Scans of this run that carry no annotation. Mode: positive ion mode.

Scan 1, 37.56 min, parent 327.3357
data = [(118.9975, 4), (133.0377, 6), (163.0970, 3), (169.1783, 4), (175.0853, 12), (187.0925, 3), (191.1905, 3), (225.1947, 6), (249.1862, 5), (250.9753, 100), (253.1900, 12), (263.2582, 7), (267.2750, 7), (281.2097, 32), (291.2340, 5), (299.2635, 4), (309.3095, 32), (310.2385, 7)]

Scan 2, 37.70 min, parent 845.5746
data = [(146.9816, 2), (163.1112, 40), (184.0726, 10), (217.1583, 3), (219.1738, 100), (346.1754, 12), (364.1856, 13), (662.4799, 8), (704.5024, 3), (821.0477, 2)]

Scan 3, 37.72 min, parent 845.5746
data = [(219.1663, 8), (470.3713, 8), (526.2740, 14), (576.3057, 3), (631.7291, 3), (632.4241, 29), (660.5504, 4), (688.4210, 100), (689.3119, 2), (744.6003, 10), (745.6686, 3), (786.5343, 12), (802.4587, 3), (827.6757, 8)]

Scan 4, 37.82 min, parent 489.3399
data = [(204.0571, 4), (206.0540, 8), (206.0725, 5), (208.0697, 9), (210.0849, 4), (233.0834, 6), (234.0871, 5), (235.0805, 15), (348.3254, 17), (349.3287, 9), (388.2577, 4), (404.2705, 3), (405.2742, 17), (406.2680, 28), (470.3374, 12), (471.3273, 32), (472.3157, 23), (489.3418, 100)]

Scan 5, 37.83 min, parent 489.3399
data = [(208.0772, 5), (209.0568, 2), (210.1012, 5), (348.3423, 27), (349.3176, 13), (350.4245, 2), (387.3418, 2), (388.2741, 7), (405.3178, 7), (406.2726, 17), (470.3388, 31), (471.3720, 100), (472.3313, 83), (473.4180, 14)]

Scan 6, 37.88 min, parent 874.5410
data = [(516.2336, 5), (550.6628, 11), (564.2652, 5), (652.4730, 3), (662.3779, 4), (687.7271, 4), (689.6810, 100), (690.8870, 3), (733.7512, 5), (776.6537, 4), (786.8239, 7), (787.6025, 45), (815.5953, 14), (830.4641, 4), (831.6576, 5), (842.5281, 7), (856.6506, 82), (857.5566, 4)]

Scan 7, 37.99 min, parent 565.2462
data = [(363.1697, 4), (371.1245, 3), (436.4760, 3), (453.2524, 5), (489.3763, 2), (509.2422, 100), (510.3123, 3), (535.3594, 9), (547.5195, 5), (548.5203, 3), (565.2436, 85)]

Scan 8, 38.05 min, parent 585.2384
data = [(211.1530, 24), (339.9648, 14), (566.6067, 3), (568.1547, 100), (568.8123, 4)]

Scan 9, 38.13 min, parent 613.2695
data = [(177.1898, 21), (195.1869, 100), (276.1833, 70), (326.7788, 22), (348.1784, 62), (451.4729, 60), (503.3983, 61), (569.4810, 66), (594.5103, 65)]

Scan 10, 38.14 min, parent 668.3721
data = [(223.0499, 2), (264.2678, 3), (271.2052, 2), (279.1148, 5), (280.1181, 4), (335.1763, 2), (336.1780, 5), (337.1839, 2), (434.1536, 3), (454.1275, 4), (509.1898, 3), (510.1863, 16), (511.1910, 24), (566.2481, 5), (567.2504, 14), (622.3140, 12), (623.3146, 100)]

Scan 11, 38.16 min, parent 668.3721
data = [(199.1324, 3), (309.3023, 3), (312.3535, 2), (333.1797, 3), (403.1543, 3), (419.5065, 3), (421.3480, 6), (485.2925, 3), (488.6981, 6), (567.1461, 3), (570.6630, 10), (607.9006, 3), (608.7946, 4), (622.7501, 35), (623.5394, 100), (624.6656, 5), (650.6909, 5), (651.3660, 6)]

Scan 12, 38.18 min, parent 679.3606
data = [(193.9917, 10), (352.2123, 10), (469.2146, 9), (477.5623, 14), (495.3728, 19), (515.1873, 21), (556.4739, 10), (580.3148, 21), (591.3321, 17), (607.5380, 10), (618.5771, 13), (619.3513, 15), (633.0909, 20), (647.3569, 31), (661.0907, 100), (661.7570, 52), (663.0309, 16), (672.1176, 19)]

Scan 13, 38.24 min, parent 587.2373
data = [(211.1524, 16), (212.1379, 6), (213.2091, 3), (340.0731, 4), (340.9991, 2), (341.9970, 11), (568.7058, 6), (569.4257, 45), (570.2430, 100), (570.9688, 7)]

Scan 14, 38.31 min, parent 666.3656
data = [(215.1422, 3), (223.0512, 4), (271.2053, 6), (279.1137, 9), (335.1759, 9), (433.1526, 6), (453.1219, 8), (509.1842, 38), (565.2461, 12), (621.3090, 100)]

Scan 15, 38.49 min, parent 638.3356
data = [(106.8670, 3), (235.0869, 3), (329.0931, 3), (337.0226, 7), (338.0249, 6), (357.8698, 3), (393.0828, 13), (394.0878, 11), (469.1215, 3), (498.9125, 3), (509.2750, 3), (525.1776, 17), (526.1820, 45), (571.0572, 3), (581.2432, 15), (582.2441, 100), (597.8823, 3), (619.9351, 3)]

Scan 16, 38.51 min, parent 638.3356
data = [(499.7205, 2), (581.5610, 16), (582.2797, 100)]

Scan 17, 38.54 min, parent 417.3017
data = [(170.1321, 10), (206.0667, 27), (212.2532, 3), (334.2142, 55), (400.2984, 100)]

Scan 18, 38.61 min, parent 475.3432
data = [(233.0821, 5), (457.3549, 100), (458.2966, 10)]

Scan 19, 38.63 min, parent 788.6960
data = [(183.9756, 43), (404.3178, 10), (433.4223, 21), (435.3534, 76), (436.1185, 10), (533.3721, 7), (555.8527, 10), (603.6202, 28), (614.4109, 7), (647.5610, 100), (664.2789, 8), (690.5948, 12), (712.7601, 7), (729.7059, 8), (730.7692, 15), (745.6327, 8), (770.5747, 45), (771.5746, 16)]

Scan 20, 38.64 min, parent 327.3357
data = [(91.1053, 5), (95.0851, 4), (95.8922, 4), (98.9840, 100), (109.1004, 9), (144.9137, 4), (152.9834, 6), (153.0693, 25), (164.9196, 7), (171.0797, 8), (174.9911, 11), (215.0697, 12), (233.0354, 43), (238.9404, 4), (251.0477, 12), (287.7206, 4)]

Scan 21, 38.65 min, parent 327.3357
data = [(123.1275, 3), (148.1695, 2), (175.0496, 9), (215.1232, 3), (241.2855, 2), (243.2650, 2), (249.1390, 3), (251.0161, 100), (253.2856, 2), (267.2014, 5), (281.3503, 19), (292.2186, 3), (309.3203, 19), (310.1645, 3)]

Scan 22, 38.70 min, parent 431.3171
data = [(170.0482, 11), (206.0558, 24), (226.2404, 4), (292.3502, 3), (318.9344, 11), (320.8991, 21), (348.2664, 52), (414.3142, 100)]

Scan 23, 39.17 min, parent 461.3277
data = [(233.1017, 5), (443.3309, 100), (444.2668, 10)]

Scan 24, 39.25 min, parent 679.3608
data = [(143.1040, 12), (312.1894, 12), (327.1982, 14), (365.0924, 14), (397.1083, 12), (461.2107, 9), (531.3289, 12), (533.9521, 12), (579.6467, 27), (615.3876, 9), (633.6139, 11), (634.5220, 23), (635.4680, 9), (642.5427, 11), (660.7035, 14), (661.7308, 100), (662.6620, 44), (675.2984, 24)]

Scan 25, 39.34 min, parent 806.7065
data = [(183.9559, 23), (335.9741, 14), (388.2062, 7), (415.2839, 4), (435.3802, 100), (538.3801, 7), (615.4713, 4), (621.6392, 15), (665.5703, 28), (683.6630, 5), (719.6226, 7), (746.9310, 6), (747.7876, 10), (748.7571, 52), (763.6110, 11), (788.6949, 24), (797.2908, 52), (798.0210, 7)]

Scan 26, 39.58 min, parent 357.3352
data = [(115.0385, 19), (166.9579, 2), (241.8131, 2), (268.9946, 4), (270.9750, 3), (285.0086, 24), (286.0092, 21), (287.0057, 100), (288.0061, 18), (302.6716, 2), (341.0327, 3)]

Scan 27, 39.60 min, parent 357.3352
data = [(113.1079, 4), (115.0348, 16), (132.9814, 14), (157.0765, 7), (227.1226, 10), (231.2190, 12), (245.0971, 65), (267.0661, 30), (268.0335, 16), (269.0424, 100), (269.9518, 18), (283.0988, 7), (297.3069, 8), (311.2708, 6), (330.2743, 8), (339.3928, 49), (340.2557, 9), (341.0135, 8)]

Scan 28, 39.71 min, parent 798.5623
data = [(95.0849, 4), (129.0546, 19), (146.9828, 4), (184.0729, 100), (215.0900, 3), (236.8224, 3), (253.1799, 3), (294.3152, 22), (298.7748, 3), (392.2914, 7), (536.6694, 3), (553.6893, 3), (615.4938, 14), (663.6116, 3)]

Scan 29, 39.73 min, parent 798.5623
data = [(184.0473, 9), (341.2505, 4), (389.3008, 7), (392.3321, 12), (407.2234, 6), (524.1626, 6), (526.2334, 6), (544.4258, 18), (580.6249, 8), (639.4908, 5), (657.5723, 12), (739.6155, 39), (740.6339, 5), (742.5411, 16), (755.6349, 7), (776.7802, 4), (780.6721, 100), (781.7384, 5)]

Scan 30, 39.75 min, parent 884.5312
data = [(624.6371, 15), (697.7598, 10), (698.5968, 16), (699.5792, 100), (786.6467, 3), (797.6068, 20), (866.7721, 4)]

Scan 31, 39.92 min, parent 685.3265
data = [(296.2510, 10), (340.9981, 11), (342.0824, 10), (356.3246, 14), (358.1692, 7), (429.1883, 64), (430.1806, 100), (513.9762, 7), (571.8010, 5), (581.1975, 5), (587.5685, 15), (588.3259, 19), (598.2213, 9), (609.8091, 8), (641.8411, 6), (649.4462, 6), (666.8079, 6), (667.5447, 34)]

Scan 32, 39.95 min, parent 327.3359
data = [(133.1130, 3), (174.9947, 7), (197.1203, 7), (221.2478, 3), (235.1561, 3), (237.2035, 3), (250.9113, 100), (255.2457, 5), (263.3240, 3), (267.2272, 6), (281.2542, 14), (282.1662, 5), (291.1764, 4), (299.1648, 3), (309.2437, 37), (310.1741, 2)]

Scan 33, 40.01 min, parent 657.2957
data = [(164.9539, 12), (204.1073, 34), (273.9999, 38), (291.9957, 17), (341.3291, 17), (451.3640, 11), (454.1515, 35), (486.4345, 14), (575.1042, 25), (595.0460, 27), (596.3204, 19), (597.3101, 31), (601.5131, 12), (621.4761, 31), (622.3755, 100), (638.8583, 36), (639.6615, 100), (640.4789, 42)]

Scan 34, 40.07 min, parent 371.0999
data = [(116.9677, 30), (192.8971, 3), (195.0355, 100), (266.9984, 2), (268.9496, 7), (268.9774, 2), (281.0490, 2), (285.0089, 43), (299.0613, 3), (310.9963, 3), (311.2937, 2), (339.3250, 34), (340.3279, 10), (355.0688, 12)]

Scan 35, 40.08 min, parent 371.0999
data = [(259.1505, 7), (311.2051, 2), (328.9935, 8), (339.3097, 12), (340.3551, 2), (353.2437, 3), (355.0777, 100)]

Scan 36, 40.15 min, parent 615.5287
data = [(235.1580, 59), (255.2208, 43), (336.0832, 44), (341.3262, 49), (353.3473, 48), (358.1544, 80), (360.1549, 63), (428.5013, 70), (444.5450, 57), (457.2621, 44), (485.3997, 85), (490.3586, 46), (533.4964, 43), (543.5724, 98), (555.7109, 94), (586.1176, 54), (597.5601, 100), (598.6476, 72)]

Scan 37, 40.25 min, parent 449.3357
data = [(185.1003, 16), (225.2073, 10), (280.9965, 8), (282.1082, 12), (289.1717, 8), (307.2877, 12), (317.9492, 8), (343.2267, 7), (389.2506, 19), (390.2872, 20), (391.2303, 11), (393.2546, 11), (395.3872, 9), (404.2900, 22), (405.9759, 15), (413.4414, 22), (431.4312, 100), (432.5322, 24)]

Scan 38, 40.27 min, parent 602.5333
data = [(265.2029, 24), (295.3120, 17), (339.1125, 12), (355.3400, 12), (364.0885, 11), (456.3543, 11), (467.4803, 16), (516.9152, 52), (527.4276, 14), (537.3527, 13), (539.5161, 98), (546.3791, 25), (547.3757, 12), (557.5167, 100), (558.9297, 14), (583.5325, 16), (584.4752, 75), (585.4172, 24)]

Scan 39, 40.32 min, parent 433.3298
data = [(127.0628, 53), (141.0754, 89), (149.0266, 7), (208.9994, 6), (210.9783, 8), (275.0484, 100), (288.2719, 4), (289.1377, 80), (293.1088, 45), (307.1543, 41), (319.0547, 9), (320.9084, 64), (322.0300, 5), (322.9233, 39), (323.8776, 5), (373.4028, 3), (377.3498, 3), (416.3513, 13)]

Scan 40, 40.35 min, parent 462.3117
data = [(179.1161, 5), (207.0758, 12), (220.0475, 26), (236.1934, 7), (254.2171, 38), (256.2442, 100), (257.2974, 2), (444.3531, 43), (445.3527, 9)]

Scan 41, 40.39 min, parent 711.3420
data = [(228.1795, 26), (367.2068, 24), (381.4423, 27), (530.5897, 68), (586.3223, 26), (591.6853, 23), (612.6313, 48), (613.6460, 100), (625.0809, 24), (627.1607, 23), (629.7190, 30), (637.4298, 25), (650.5306, 29), (651.4064, 38), (666.0396, 61), (692.7755, 51), (693.8467, 57), (695.4142, 23)]

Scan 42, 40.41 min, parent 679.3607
data = [(365.2576, 23), (395.3744, 24), (400.6889, 21), (455.4271, 46), (520.3510, 25), (532.4545, 52), (591.4120, 40), (594.3829, 37), (605.5219, 28), (607.3668, 35), (621.3201, 26), (634.8569, 57), (636.8314, 21), (641.1467, 45), (643.5099, 25), (646.3130, 30), (660.7784, 80), (661.6447, 100)]

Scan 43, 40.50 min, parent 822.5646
data = [(183.9302, 16), (431.2637, 2), (496.4536, 4), (681.6295, 8), (699.6998, 3), (763.5867, 8), (779.5775, 6), (804.5879, 100), (805.4276, 3)]

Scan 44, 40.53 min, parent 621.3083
data = [(147.1163, 4), (159.0803, 3), (213.1633, 3), (215.1424, 8), (223.0512, 8), (225.0668, 5), (239.0827, 4), (244.9964, 3), (271.2050, 14), (279.1136, 12), (335.1757, 9), (377.0898, 5), (415.1785, 8), (433.1525, 29), (453.1205, 9), (509.1841, 18), (565.2451, 4), (621.3021, 100)]

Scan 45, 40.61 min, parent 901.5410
data = [(184.0734, 7), (286.9871, 10), (296.3022, 6), (301.2156, 6), (341.3036, 6), (348.1015, 6), (394.1569, 5), (395.3141, 23), (415.4712, 6), (485.2032, 9), (486.2063, 8), (509.2034, 20), (510.2084, 15), (641.5154, 8), (813.4491, 13), (814.4468, 100), (815.4577, 26), (896.3890, 6)]

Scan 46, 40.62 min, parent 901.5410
data = [(286.9827, 3), (568.0710, 3), (583.4542, 2), (623.4752, 3), (641.5580, 27), (716.2009, 3), (717.2203, 4), (759.4401, 2), (813.6243, 8), (814.4763, 100), (815.3932, 19), (882.5840, 3), (883.6699, 10)]

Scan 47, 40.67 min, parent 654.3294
data = [(145.0925, 87), (311.1851, 39), (359.2664, 31), (370.3496, 64), (386.2689, 57), (437.5304, 28), (472.5569, 34), (493.8734, 38), (556.3548, 28), (567.2595, 80), (569.3230, 58), (572.2283, 36), (584.6403, 37), (587.6129, 33), (592.7758, 73), (636.5798, 100), (637.4579, 61), (649.0892, 40)]

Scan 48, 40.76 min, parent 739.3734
data = [(364.3098, 28), (375.2976, 100), (376.2317, 8), (391.2464, 10), (394.0248, 9), (597.5081, 91), (598.6879, 31), (623.3594, 12), (641.6355, 12), (651.3234, 8), (666.5260, 9), (670.7372, 9), (675.7318, 13), (678.7146, 11), (679.6062, 12), (680.4930, 14), (720.5696, 57), (721.6638, 44)]

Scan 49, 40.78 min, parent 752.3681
data = [(184.0648, 39), (193.0875, 13), (359.2003, 10), (360.3007, 9), (392.4224, 13), (467.3264, 18), (473.4846, 26), (565.4976, 8), (597.4366, 10), (610.6200, 100), (611.6767, 20), (631.6222, 10), (653.6891, 62), (656.5519, 9), (667.2820, 19), (706.5328, 9), (733.5743, 31), (734.6072, 19)]

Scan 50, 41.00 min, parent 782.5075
data = [(184.0728, 20), (219.1736, 100), (260.1637, 47), (303.1693, 22), (346.1750, 30)]

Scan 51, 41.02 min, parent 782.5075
data = [(219.1442, 5), (260.1185, 32), (303.0725, 9), (346.1284, 37), (563.2743, 2), (564.3674, 100), (641.5376, 4), (723.6174, 3), (764.5726, 4)]

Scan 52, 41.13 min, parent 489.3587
data = [(170.0843, 2), (206.0654, 5), (208.0553, 8), (294.3143, 3), (350.3685, 37), (351.3294, 3), (388.3114, 10), (406.3456, 25), (436.4786, 2), (471.4396, 70), (472.3954, 100), (473.3921, 12)]

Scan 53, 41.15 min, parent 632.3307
data = [(163.0992, 85), (243.1813, 14), (285.1124, 9), (341.3797, 17), (347.2038, 29), (369.4415, 12), (410.3182, 14), (441.3155, 14), (448.5512, 8), (464.1788, 28), (503.0061, 23), (520.4132, 20), (534.6697, 20), (545.4272, 14), (576.3379, 100), (587.7922, 27), (590.1842, 7), (614.5652, 19)]

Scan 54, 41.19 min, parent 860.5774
data = [(208.0378, 3), (424.3856, 6), (504.4276, 4), (653.6642, 9), (673.6382, 6), (674.5764, 17), (675.5969, 100), (719.5758, 9), (722.6488, 8), (762.5717, 7), (771.0789, 4), (772.9240, 4), (773.6962, 19), (801.6624, 3), (802.6656, 4), (817.7629, 5), (842.5759, 8), (843.5853, 5)]

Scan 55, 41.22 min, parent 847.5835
data = [(184.1024, 9), (219.0384, 20), (507.5461, 14), (552.4537, 21), (565.3958, 26), (566.4132, 50), (633.4374, 15), (634.4823, 33), (662.6685, 27), (706.6107, 36), (724.6278, 33), (770.6360, 36), (788.5630, 55), (803.5516, 15), (804.5922, 100), (811.6443, 12), (829.6947, 23), (830.6680, 12)]

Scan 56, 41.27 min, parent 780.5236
data = [(184.0259, 7), (364.3394, 5), (368.2682, 9), (386.2061, 5), (392.4370, 6), (461.1137, 5), (493.7875, 4), (540.4435, 5), (573.5966, 6), (595.5289, 8), (639.5157, 100), (657.6458, 9), (680.7944, 5), (719.6283, 8), (721.4741, 6), (737.2405, 11), (762.6299, 51), (763.7482, 11)]

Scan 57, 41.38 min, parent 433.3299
data = [(85.0971, 16), (99.0832, 9), (127.0307, 48), (141.0735, 51), (149.0372, 6), (208.9520, 5), (210.8142, 5), (275.0755, 100), (287.3162, 2), (289.1336, 92), (293.1948, 16), (307.1299, 19), (319.0091, 4), (320.8934, 41), (322.8224, 28), (416.3907, 4)]

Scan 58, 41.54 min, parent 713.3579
data = [(156.1960, 25), (165.0606, 34), (371.2612, 28), (377.3477, 41), (379.2624, 34), (389.3321, 26), (430.2507, 81), (475.4284, 38), (479.5241, 35), (589.7740, 32), (614.8529, 92), (615.6846, 39), (649.5945, 26), (667.6146, 35), (677.5354, 47), (694.8538, 100), (695.6316, 30), (699.1113, 48)]

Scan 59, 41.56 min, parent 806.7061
data = [(183.9707, 17), (413.4529, 3), (435.4077, 100), (436.2666, 4), (467.3324, 4), (538.3347, 4), (552.2413, 4), (621.6954, 4), (664.6000, 6), (665.5281, 52), (683.6488, 6), (708.5337, 7), (719.5769, 11), (748.5424, 55), (763.6073, 20), (764.5387, 4), (788.6151, 22), (789.6902, 5)]

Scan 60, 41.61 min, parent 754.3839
data = [(184.0747, 59), (185.0740, 13), (358.0231, 19), (472.5034, 22), (473.5798, 18), (498.3802, 50), (599.4757, 15), (613.1427, 20), (613.7697, 32), (633.5312, 13), (655.6021, 100), (656.7332, 45), (694.4547, 30), (695.6053, 66), (696.5292, 18), (711.5111, 49), (735.6667, 87), (736.8253, 40)]

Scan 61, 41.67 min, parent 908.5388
data = [(649.6462, 23), (667.6537, 2), (723.5291, 8), (724.5953, 100), (725.5078, 4), (747.5795, 3), (811.6976, 3), (824.6033, 24), (891.7208, 4)]

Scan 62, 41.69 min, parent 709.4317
data = [(262.3265, 75), (266.3026, 49), (284.2552, 23), (379.1821, 25), (528.5416, 100), (529.7089, 62), (547.5588, 34), (548.2015, 24), (570.4850, 26), (579.3392, 25), (607.4482, 21), (611.6750, 53), (624.0949, 55), (648.6342, 30), (650.6392, 32), (679.9740, 29), (690.5359, 26), (691.4797, 40)]

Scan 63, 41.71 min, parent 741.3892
data = [(459.3524, 17), (463.3383, 9), (502.3565, 8), (599.5671, 48), (600.5741, 9), (617.4791, 8), (621.5768, 9), (643.6575, 24), (659.3419, 21), (677.8406, 24), (678.5333, 30), (680.6595, 10), (681.5436, 100), (682.7413, 27), (713.7015, 10), (722.7167, 23), (723.5781, 21), (724.4177, 9)]

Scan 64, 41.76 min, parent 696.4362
data = [(312.3622, 8), (467.4572, 2), (483.3689, 2), (497.5856, 2), (595.3809, 100), (596.1691, 3), (597.7712, 2), (598.5775, 3), (651.3586, 74), (652.2769, 3), (664.5299, 2), (678.4995, 9), (687.7759, 3)]

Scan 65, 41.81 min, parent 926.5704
data = [(124.9366, 4), (142.9467, 2), (229.9791, 2), (283.0180, 3), (286.9891, 3), (509.2029, 23), (510.2044, 3), (511.2177, 14), (666.5145, 8), (839.4546, 100), (874.2490, 2)]

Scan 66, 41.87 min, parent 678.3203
data = [(303.3790, 18), (321.2987, 66), (339.9826, 100), (468.0233, 8), (482.0501, 9), (496.1049, 21), (510.2217, 15), (524.0751, 28), (538.2995, 10), (552.1876, 28), (566.2109, 39), (580.1600, 22), (594.0745, 30), (608.2772, 32), (614.6806, 7), (622.3754, 9), (660.4852, 19), (661.6829, 12)]

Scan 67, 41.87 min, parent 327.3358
data = [(98.9841, 100), (106.8804, 5), (121.9855, 4), (145.0311, 5), (153.0688, 13), (164.9203, 7), (169.0546, 4), (174.9916, 27), (233.0362, 14), (253.2449, 4)]

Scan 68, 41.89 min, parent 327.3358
data = [(149.0993, 3), (175.0789, 7), (207.1717, 3), (210.2209, 5), (221.0186, 4), (239.2713, 4), (244.9934, 5), (250.9566, 100), (251.7600, 4), (253.2432, 6), (255.2350, 3), (265.3123, 5), (268.9576, 4), (281.3253, 22), (285.1152, 4), (291.1655, 4), (309.2618, 33), (310.2180, 7)]

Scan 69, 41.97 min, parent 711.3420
data = [(155.0347, 2), (210.9928, 2), (275.1471, 3), (337.3051, 5), (419.2558, 2), (613.6309, 7), (615.4836, 2), (652.5786, 3), (653.4827, 2), (692.6808, 5), (693.5276, 16), (694.3655, 100), (703.1326, 5)]

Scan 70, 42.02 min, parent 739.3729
data = [(341.3496, 26), (375.2628, 73), (376.1947, 29), (385.9251, 37), (589.5112, 20), (597.7167, 22), (598.3713, 30), (614.5980, 27), (619.7340, 26), (641.6090, 59), (646.3965, 35), (652.3925, 32), (657.3730, 19), (678.7184, 20), (680.6465, 88), (693.3081, 65), (721.1808, 100), (722.2762, 22)]

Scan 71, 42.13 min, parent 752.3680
data = [(184.0428, 44), (309.2878, 24), (311.0900, 24), (360.1696, 34), (392.3590, 39), (487.3941, 23), (496.3382, 30), (497.5482, 70), (610.7130, 39), (611.6394, 57), (653.5872, 100), (654.6078, 59), (691.7466, 35), (692.4938, 24), (706.5483, 45), (709.5214, 25), (733.7552, 76), (734.6724, 22)]

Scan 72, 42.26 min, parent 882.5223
data = [(313.2855, 7), (314.3661, 4), (367.2275, 7), (368.3387, 7), (623.6620, 22), (624.5551, 100), (642.6573, 3), (697.7872, 3), (698.6019, 8), (699.5497, 58), (786.6138, 6), (797.6058, 19), (866.6510, 10)]

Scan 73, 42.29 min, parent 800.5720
data = [(184.0067, 24), (531.9957, 3), (534.5679, 2), (641.6733, 3), (642.5336, 2), (659.6556, 6), (741.6327, 9), (757.5299, 16), (782.6627, 100), (783.7125, 3)]

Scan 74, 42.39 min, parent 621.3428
data = [(160.9590, 4), (173.0579, 2), (225.1240, 19), (229.1655, 15), (239.0872, 17), (271.3307, 5), (279.1143, 4), (281.1639, 6), (285.2758, 2), (313.2666, 3), (337.2909, 16), (351.3109, 3), (415.1871, 100), (416.3696, 4), (433.2400, 8), (509.2509, 7), (565.3257, 31), (603.5757, 6)]

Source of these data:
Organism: Mus musculus
Mass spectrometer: LTQ Orbitrap Velos
Study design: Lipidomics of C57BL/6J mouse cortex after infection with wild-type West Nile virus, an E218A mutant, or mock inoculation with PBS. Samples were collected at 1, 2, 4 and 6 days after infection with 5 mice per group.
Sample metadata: method: LC-MS/MS lipidomics, positive mode, C18 150 mm; material: brain cortex; extract: MPLEx chloroform/methanol, lipid phase; time: 6 days; strain: C57BL/6J; treatment: mock (PBS)
Data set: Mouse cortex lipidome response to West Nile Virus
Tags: omics, lipidomics, WNV
Accession: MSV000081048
